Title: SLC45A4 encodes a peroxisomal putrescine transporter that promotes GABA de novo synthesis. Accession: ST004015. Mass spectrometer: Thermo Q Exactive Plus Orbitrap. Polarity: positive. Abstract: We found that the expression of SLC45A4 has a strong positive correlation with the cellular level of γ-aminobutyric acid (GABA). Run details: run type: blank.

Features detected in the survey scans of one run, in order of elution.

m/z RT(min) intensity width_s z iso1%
398.975 3.75 2.9e4 3 - -
201.002 3.75 5.1e4 5 - -
181.169 3.75 4.6e4 77 - -
169.133 3.75 4.1e4 29 - -
80.989 3.75 3.5e4 9 - -
83.050 3.75 3.1e4 2 - -
126.103 3.75 2.9e4 2 - -
273.189 3.76 4.5e4 16 - -
111.039 3.76 3.8e4 5 - -
197.128 3.76 3.3e4 7 - -
98.072 3.76 4.3e4 24 - -
180.951 3.76 3.7e4 6 - -
164.067 3.76 3.3e4 10 - -
252.144 3.76 3.1e4 6 - -
322.258 3.77 3.8e4 6 - -
244.263 3.77 3.4e4 6 - -
183.078 3.77 3.1e4 4 - -
266.052 3.77 3.0e4 5 - -
162.008 3.78 4.1e4 19 - -
316.001 3.78 3.5e4 7 - -
355.981 3.78 3.0e4 3 - -
145.985 3.78 3.4e4 9 - -
481.028 3.78 3.4e4 12 - -
343.009 3.79 8.1e4 164 - -
165.091 3.79 4.1e4 5 - -
284.987 3.79 3.7e4 9 - -
350.035 3.79 3.2e4 5 - -
206.139 3.79 3.2e4 2 - -
178.035 3.79 3.1e4 2 - -
373.175 3.79 3.1e4 5 - -
172.170 3.79 3.0e4 2 - -
282.191 3.80 3.6e4 10 - -
185.117 3.80 3.5e4 6 - -
359.991 3.80 3.0e4 6 - -
264.976 3.80 3.3e4 3 - -
217.106 3.81 1.0e5 4 - -
111.056 3.81 3.5e4 5 - -
170.129 3.81 3.9e4 15 - -
159.970 3.81 3.8e4 17 - -
309.024 3.81 3.4e4 5 - -
